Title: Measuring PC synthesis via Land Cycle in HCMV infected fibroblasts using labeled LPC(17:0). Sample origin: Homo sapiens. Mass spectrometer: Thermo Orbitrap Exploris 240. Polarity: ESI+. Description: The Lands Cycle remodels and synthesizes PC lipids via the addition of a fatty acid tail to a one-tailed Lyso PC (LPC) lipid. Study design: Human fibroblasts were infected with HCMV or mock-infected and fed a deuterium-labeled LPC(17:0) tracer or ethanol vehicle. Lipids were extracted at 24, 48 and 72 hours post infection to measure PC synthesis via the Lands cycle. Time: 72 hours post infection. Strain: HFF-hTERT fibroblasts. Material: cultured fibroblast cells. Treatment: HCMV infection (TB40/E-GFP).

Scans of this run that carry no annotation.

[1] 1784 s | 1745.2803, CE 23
  1095.5823 (Intensität 827)
  971.0700 (Intensität 911)
  857.5603 (Intensität 794)
  840.7636 (Intensität 763)
  694.7068 (Intensität 811)
  618.3931 (Intensität 754)
  505.2396 (Intensität 726)
  446.9116 (Intensität 744)
  342.6414 (Intensität 907)
  334.2062 (Intensität 1000)
  228.9676 (Intensität 786)
  226.6470 (Intensität 732)
  160.6298 (Intensität 793)
  151.0521 (Intensität 723)

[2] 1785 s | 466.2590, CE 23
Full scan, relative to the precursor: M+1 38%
  348.1802 (Intensität 416)
  280.7101 (Intensität 392)
  252.2945 (Intensität 456)
  228.9669 (Intensität 1000)
  147.9056 (Intensität 350)

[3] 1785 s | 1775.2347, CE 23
  1436.8704 (Intensität 954)
  1051.5992 (Intensität 892)
  958.2741 (Intensität 1000)
  954.1592 (Intensität 854)
  828.2466 (Intensität 894)
  720.9171 (Intensität 959)
  612.3179 (Intensität 914)
  430.9832 (Intensität 966)

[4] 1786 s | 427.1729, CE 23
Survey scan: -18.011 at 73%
  427.1719 (Intensität 1000)
  322.0920 (Intensität 202)
  313.8480 (Intensität 174)
  202.0892 (Intensität 373)
  201.1048 (Intensität 174)

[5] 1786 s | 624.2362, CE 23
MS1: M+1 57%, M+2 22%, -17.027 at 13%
  394.3621 (Intensität 447)
  380.4485 (Intensität 459)
  368.8225 (Intensität 451)
  228.9638 (Intensität 950)
  202.0891 (Intensität 1000)
  154.1508 (Intensität 495)
  146.9876 (Intensität 496)
  137.9278 (Intensität 488)
  127.9894 (Intensität 538)

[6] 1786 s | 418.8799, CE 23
  412.4525 (Intensität 975)
  374.4042 (Intensität 850)
  340.1105 (Intensität 828)
  240.0474 (Intensität 1000)
  215.9796 (Intensität 941)
  169.1183 (Intensität 890)
  60.0417 (Intensität 917)

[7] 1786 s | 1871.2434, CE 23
  1669.1497 (Intensität 676)
  1480.8400 (Intensität 695)
  1123.0786 (Intensität 614)
  988.1512 (Intensität 642)
  635.6850 (Intensität 549)
  497.8888 (Intensität 564)
  478.4040 (Intensität 557)
  381.1223 (Intensität 635)
  371.0648 (Intensität 592)
  355.2603 (Intensität 559)
  264.7417 (Intensität 652)
  228.9693 (Intensität 1000)
  186.7522 (Intensität 533)

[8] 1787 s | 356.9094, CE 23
  287.0070 (Intensität 763)
  240.7638 (Intensität 514)
  202.0657 (Intensität 1000)
  59.9823 (Intensität 524)

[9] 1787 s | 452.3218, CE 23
  431.9297 (Intensität 882)
  366.0868 (Intensität 899)
  302.8432 (Intensität 891)
  254.3119 (Intensität 866)
  161.0656 (Intensität 768)
  135.8617 (Intensität 858)
  121.1572 (Intensität 834)
  104.8488 (Intensität 1000)
  85.9091 (Intensität 838)
  80.0597 (Intensität 941)

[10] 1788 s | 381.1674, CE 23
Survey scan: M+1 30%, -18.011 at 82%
  381.1673 (Intensität 1000)
  376.0361 (Intensität 60)
  139.8308 (Intensität 68)
  127.1300 (Intensität 57)
  107.9606 (Intensität 57)
  101.9503 (Intensität 55)
  68.0931 (Intensität 54)
  67.9006 (Intensität 59)

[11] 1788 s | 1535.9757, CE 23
  603.2438 (Intensität 1000)
  494.5791 (Intensität 955)
  370.6320 (Intensität 897)
  370.1965 (Intensität 822)
  254.7548 (Intensität 835)
  237.0726 (Intensität 822)
  228.9685 (Intensität 976)

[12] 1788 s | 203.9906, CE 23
  203.9906 (Intensität 1000)
  106.0749 (Intensität 129)
  96.9836 (Intensität 129)
  88.9782 (Intensität 146)

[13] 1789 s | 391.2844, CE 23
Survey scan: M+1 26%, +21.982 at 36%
  253.7603 (Intensität 781)
  235.8945 (Intensität 847)
  228.9682 (Intensität 1000)
  204.1432 (Intensität 725)
  88.9781 (Intensität 793)
  71.9440 (Intensität 655)
  67.9799 (Intensität 721)
  64.9075 (Intensität 646)

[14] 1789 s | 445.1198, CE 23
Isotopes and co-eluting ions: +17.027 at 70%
  432.3505 (Intensität 932)
  228.9683 (Intensität 996)
  94.8907 (Intensität 855)
  60.9759 (Intensität 1000)

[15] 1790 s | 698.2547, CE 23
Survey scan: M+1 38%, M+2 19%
  360.2841 (Intensität 672)
  339.8961 (Intensität 659)
  228.9677 (Intensität 1000)
  139.8659 (Intensität 577)
  116.9827 (Intensität 537)

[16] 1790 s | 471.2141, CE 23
  471.2133 (Intensität 1000)
  429.2169 (Intensität 151)
  277.2028 (Intensität 132)
  231.1608 (Intensität 119)
  202.0890 (Intensität 260)
  167.1708 (Intensität 112)
  110.9364 (Intensität 136)
  88.0016 (Intensität 129)

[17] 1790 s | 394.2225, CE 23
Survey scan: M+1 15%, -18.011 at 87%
  300.1282 (Intensität 736)
  261.0888 (Intensität 732)
  228.9641 (Intensität 1000)
  116.0109 (Intensität 786)
  62.0682 (Intensität 769)

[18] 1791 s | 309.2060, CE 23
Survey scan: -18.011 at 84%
  295.6788 (Intensität 506)
  253.0336 (Intensität 495)
  202.0891 (Intensität 1000)
  202.0658 (Intensität 793)
  154.1838 (Intensität 431)
  129.1185 (Intensität 431)
  78.9964 (Intensität 454)

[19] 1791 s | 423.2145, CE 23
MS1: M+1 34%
  423.2135 (Intensität 1000)
  339.1982 (Intensität 50)
  336.2709 (Intensität 49)
  243.0820 (Intensität 51)
  228.9673 (Intensität 58)
  223.8224 (Intensität 43)
  158.0778 (Intensität 47)

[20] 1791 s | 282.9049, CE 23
  202.0658 (Intensität 1000)
  117.9388 (Intensität 496)
  66.9779 (Intensität 486)

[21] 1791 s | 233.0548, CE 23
  233.0544 (Intensität 1000)
  228.9626 (Intensität 456)
  195.1895 (Intensität 175)
  50.9667 (Intensität 154)

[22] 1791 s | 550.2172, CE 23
  477.2391 (Intensität 812)
  315.8358 (Intensität 1000)
  245.8651 (Intensität 897)
  231.2160 (Intensität 812)
  228.9673 (Intensität 847)
  220.9501 (Intensität 840)
  175.8683 (Intensität 754)
  164.0387 (Intensität 873)
  140.8280 (Intensität 735)
  136.0584 (Intensität 779)
  82.0498 (Intensität 939)
  80.9163 (Intensität 846)

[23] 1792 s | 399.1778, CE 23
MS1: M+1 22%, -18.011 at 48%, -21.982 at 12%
  399.1776 (Intensität 1000)
  388.4317 (Intensität 19)
  294.8269 (Intensität 20)
  228.9694 (Intensität 26)
  154.9787 (Intensität 19)
  147.1644 (Intensität 18)
  142.1638 (Intensität 19)
  110.8846 (Intensität 22)
  88.9781 (Intensität 21)
  87.0241 (Intensität 18)
  86.1150 (Intensität 19)

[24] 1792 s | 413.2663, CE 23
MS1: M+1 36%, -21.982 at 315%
  413.2657 (Intensität 1000)
  337.3438 (Intensität 112)
  263.7173 (Intensität 128)
  228.9614 (Intensität 124)
  117.8467 (Intensität 133)
  88.9780 (Intensität 121)

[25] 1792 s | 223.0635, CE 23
  223.0632 (Intensität 1000)
  202.0891 (Intensität 273)
  146.9472 (Intensität 156)
  130.0926 (Intensität 126)

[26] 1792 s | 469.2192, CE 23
  469.2194 (Intensität 627)
  416.2541 (Intensität 156)
  341.6602 (Intensität 176)
  306.2484 (Intensität 173)
  202.0774 (Intensität 1000)

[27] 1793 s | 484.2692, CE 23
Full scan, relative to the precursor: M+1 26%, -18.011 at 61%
  484.2742 (Intensität 821)
  319.7885 (Intensität 205)
  277.3246 (Intensität 182)
  228.9651 (Intensität 357)
  217.2291 (Intensität 236)
  202.0782 (Intensität 1000)
  103.9277 (Intensität 211)
  88.9782 (Intensität 193)
  83.0938 (Intensität 183)
  60.0110 (Intensität 167)

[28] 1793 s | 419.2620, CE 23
  280.8491 (Intensität 218)
  262.7583 (Intensität 180)
  228.9635 (Intensität 238)
  202.0774 (Intensität 1000)
  88.9782 (Intensität 346)
  73.9393 (Intensität 170)
  58.9141 (Intensität 171)

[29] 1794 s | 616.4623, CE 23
  330.2487 (Intensität 189)
  203.0837 (Intensität 239)
  202.0776 (Intensität 1000)
  165.9590 (Intensität 191)
  150.8697 (Intensität 171)
  115.9031 (Intensität 191)

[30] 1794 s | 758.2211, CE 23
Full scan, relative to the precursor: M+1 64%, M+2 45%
  503.1069 (Intensität 462)
  429.0887 (Intensität 551)
  415.0374 (Intensität 393)
  359.0287 (Intensität 328)
  355.0700 (Intensität 467)
  341.0191 (Intensität 156)
  299.0616 (Intensität 1000)
  281.0511 (Intensität 385)
  239.0951 (Intensität 153)
  225.0433 (Intensität 110)
  221.0847 (Intensität 178)
  202.0779 (Intensität 357)
  167.0559 (Intensität 80)
  149.0450 (Intensität 98)

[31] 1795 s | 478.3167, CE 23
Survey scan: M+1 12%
  449.5381 (Intensität 171)
  263.3132 (Intensität 220)
  259.1942 (Intensität 170)
  228.9674 (Intensität 489)
  202.0778 (Intensität 1000)
  61.0179 (Intensität 153)
  52.9365 (Intensität 177)

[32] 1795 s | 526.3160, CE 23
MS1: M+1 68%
  228.9655 (Intensität 388)
  202.0778 (Intensität 1000)
  137.8648 (Intensität 178)
  102.9808 (Intensität 149)

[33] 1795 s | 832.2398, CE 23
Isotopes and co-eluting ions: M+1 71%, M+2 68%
  503.1043 (Intensität 96)
  429.0895 (Intensität 180)
  415.0373 (Intensität 132)
  355.0696 (Intensität 1000)
  299.0627 (Intensität 292)
  281.0509 (Intensität 106)
  239.0955 (Intensität 156)
  228.9708 (Intensität 106)
  225.0428 (Intensität 83)
  200.2377 (Intensität 88)

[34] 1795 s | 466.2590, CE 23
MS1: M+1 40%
  228.9671 (Intensität 738)
  202.0658 (Intensität 1000)
  84.0770 (Intensität 548)
  66.0210 (Intensität 616)

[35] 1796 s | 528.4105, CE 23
  510.1021 (Intensität 917)
  443.3957 (Intensität 859)
  228.9649 (Intensität 1000)
  192.7764 (Intensität 646)
  73.0304 (Intensität 721)
  62.0404 (Intensität 606)

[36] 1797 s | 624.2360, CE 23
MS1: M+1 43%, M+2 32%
  600.2900 (Intensität 143)
  228.9766 (Intensität 230)
  228.9612 (Intensität 1000)
  79.8814 (Intensität 139)

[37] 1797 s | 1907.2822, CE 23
  1315.1971 (Intensität 808)
  1223.3341 (Intensität 1000)
  799.4520 (Intensität 758)
  506.1747 (Intensität 817)
  421.9149 (Intensität 889)
  407.3734 (Intensität 868)
  304.1348 (Intensität 777)

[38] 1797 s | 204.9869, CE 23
  204.9870 (Intensität 1000)
  202.0658 (Intensität 206)
  201.0707 (Intensität 97)
  179.7989 (Intensität 85)
  178.0393 (Intensität 87)
  175.9960 (Intensität 102)
  174.9897 (Intensität 91)
  88.9782 (Intensität 271)
  48.0765 (Intensität 97)
  47.9323 (Intensität 95)

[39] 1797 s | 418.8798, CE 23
  331.2199 (Intensität 526)
  298.9951 (Intensität 502)
  202.0892 (Intensität 1000)
  99.0220 (Intensität 528)
  93.9418 (Intensität 541)
  68.9529 (Intensität 498)

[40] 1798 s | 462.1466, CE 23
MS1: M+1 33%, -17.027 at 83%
  294.2603 (Intensität 1000)
  255.1860 (Intensität 936)
  247.4420 (Intensität 946)
  192.6601 (Intensität 943)
  187.7799 (Intensität 856)
  52.1524 (Intensität 858)

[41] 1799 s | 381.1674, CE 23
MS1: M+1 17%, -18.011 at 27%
  381.1669 (Intensität 1000)
  309.7354 (Intensität 58)
  228.9655 (Intensität 217)
  158.9105 (Intensität 53)
  126.9295 (Intensität 47)
  88.9783 (Intensität 70)
  83.9854 (Intensität 48)
  72.9174 (Intensität 46)
  56.9084 (Intensität 52)
  51.0772 (Intensität 47)

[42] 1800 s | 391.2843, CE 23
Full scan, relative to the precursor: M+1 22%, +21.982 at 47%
  340.9561 (Intensität 577)
  228.9743 (Intensität 913)
  228.9600 (Intensität 1000)
  225.8489 (Intensität 425)
  202.0891 (Intensität 912)
  202.0658 (Intensität 885)
  199.7714 (Intensität 464)
  53.9992 (Intensität 459)

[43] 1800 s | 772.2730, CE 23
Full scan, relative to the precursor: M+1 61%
  720.7360 (Intensität 572)
  624.5107 (Intensität 549)
  614.7635 (Intensität 622)
  239.0961 (Intensität 601)
  202.0890 (Intensität 1000)
  173.9853 (Intensität 480)
  80.9479 (Intensität 687)
